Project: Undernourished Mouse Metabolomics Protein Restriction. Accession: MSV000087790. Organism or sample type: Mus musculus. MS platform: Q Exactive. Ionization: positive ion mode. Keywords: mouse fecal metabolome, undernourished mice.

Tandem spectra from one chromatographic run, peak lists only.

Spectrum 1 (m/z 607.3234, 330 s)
1. m/z=166.089, height=1000
2. m/z=148.078, height=381
3. m/z=291.175, height=214
4. m/z=106.067, height=85
5. m/z=273.165, height=34
6. m/z=180.105, height=27

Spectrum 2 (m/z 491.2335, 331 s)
1. m/z=88.041, height=1000
2. m/z=402.182, height=115
3. m/z=119.088, height=105
4. m/z=105.071, height=86
5. m/z=81.071, height=80
6. m/z=70.030, height=80
7. m/z=491.231, height=77
8. m/z=120.013, height=72
9. m/z=91.056, height=71
10. m/z=79.055, height=67
11. m/z=67.055, height=58
12. m/z=95.087, height=56
13. m/z=93.071, height=54
14. m/z=74.007, height=49

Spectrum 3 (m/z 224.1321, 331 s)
1. m/z=224.132, height=1000
2. m/z=93.071, height=658
3. m/z=165.057, height=345
4. m/z=91.056, height=222
5. m/z=79.055, height=213
6. m/z=121.067, height=191
7. m/z=58.066, height=145
8. m/z=119.051, height=78
9. m/z=60.082, height=76
10. m/z=95.051, height=70
11. m/z=113.965, height=54
12. m/z=77.040, height=41
13. m/z=155.977, height=37
14. m/z=141.961, height=27

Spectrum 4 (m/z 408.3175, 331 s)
1. m/z=355.268, height=1000
2. m/z=373.279, height=513
3. m/z=105.072, height=192
4. m/z=119.088, height=189
5. m/z=107.087, height=143
6. m/z=81.071, height=129
7. m/z=93.071, height=114
8. m/z=159.119, height=111
9. m/z=95.087, height=103
10. m/z=145.104, height=96
11. m/z=157.104, height=95
12. m/z=133.103, height=90
13. m/z=213.167, height=89
14. m/z=79.056, height=88

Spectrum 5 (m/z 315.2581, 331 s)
1. m/z=203.131, height=1000
2. m/z=121.103, height=519
3. m/z=259.195, height=434
4. m/z=139.114, height=387
5. m/z=69.071, height=375
6. m/z=93.071, height=287
7. m/z=81.071, height=250
8. m/z=97.103, height=190
9. m/z=185.121, height=152
10. m/z=95.087, height=151
11. m/z=55.055, height=145
12. m/z=79.055, height=138
13. m/z=149.098, height=114
14. m/z=83.050, height=98

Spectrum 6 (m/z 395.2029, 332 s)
1. m/z=271.124, height=1000
2. m/z=395.203, height=759
3. m/z=272.132, height=665
4. m/z=226.126, height=380
5. m/z=124.078, height=317
6. m/z=212.110, height=301
7. m/z=120.083, height=203
8. m/z=198.095, height=170
9. m/z=254.121, height=104
10. m/z=121.091, height=67
11. m/z=270.116, height=66
12. m/z=255.092, height=60
13. m/z=211.103, height=41
14. m/z=96.082, height=39

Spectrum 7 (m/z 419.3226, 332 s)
1. m/z=71.087, height=1000
2. m/z=149.026, height=757
3. m/z=85.102, height=629
4. m/z=57.071, height=453
5. m/z=121.030, height=155
6. m/z=127.150, height=91
7. m/z=168.063, height=32
8. m/z=116.993, height=31
9. m/z=63.958, height=26

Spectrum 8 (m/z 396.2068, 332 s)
1. m/z=272.130, height=1000
2. m/z=271.124, height=642
3. m/z=396.206, height=543
4. m/z=273.135, height=337
5. m/z=124.078, height=314
6. m/z=226.127, height=254
7. m/z=212.111, height=234
8. m/z=227.130, height=214
9. m/z=198.095, height=161
10. m/z=213.114, height=125
11. m/z=120.083, height=122
12. m/z=199.098, height=115
13. m/z=255.125, height=71
14. m/z=125.081, height=54

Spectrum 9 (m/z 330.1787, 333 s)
1. m/z=225.134, height=1000
2. m/z=208.173, height=776
3. m/z=330.178, height=720
4. m/z=57.071, height=456
5. m/z=71.087, height=399
6. m/z=209.157, height=350
7. m/z=141.129, height=335
8. m/z=81.071, height=323
9. m/z=88.041, height=310
10. m/z=266.161, height=247
11. m/z=67.055, height=220
12. m/z=96.046, height=188
13. m/z=312.168, height=174
14. m/z=139.023, height=168

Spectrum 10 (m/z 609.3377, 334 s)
1. m/z=166.089, height=1000
2. m/z=168.105, height=473
3. m/z=148.078, height=358
4. m/z=108.082, height=328
5. m/z=293.191, height=266
6. m/z=150.094, height=230
7. m/z=291.174, height=219
8. m/z=180.105, height=143
9. m/z=106.067, height=111
10. m/z=107.051, height=94
11. m/z=123.046, height=87
12. m/z=163.041, height=80
13. m/z=167.092, height=63
14. m/z=275.178, height=51

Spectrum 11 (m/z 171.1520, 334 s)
1. m/z=72.046, height=1000
2. m/z=89.072, height=803
3. m/z=171.152, height=709
4. m/z=83.087, height=303
5. m/z=55.055, height=221
6. m/z=100.114, height=58
7. m/z=107.088, height=43
8. m/z=142.148, height=42

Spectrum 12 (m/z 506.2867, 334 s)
1. m/z=355.268, height=1000
2. m/z=373.279, height=386
3. m/z=105.072, height=151
4. m/z=81.071, height=137
5. m/z=107.087, height=137
6. m/z=119.087, height=131
7. m/z=95.087, height=126
8. m/z=145.103, height=115
9. m/z=133.103, height=104
10. m/z=159.119, height=98
11. m/z=213.167, height=76
12. m/z=185.135, height=74
13. m/z=93.071, height=73
14. m/z=147.119, height=73
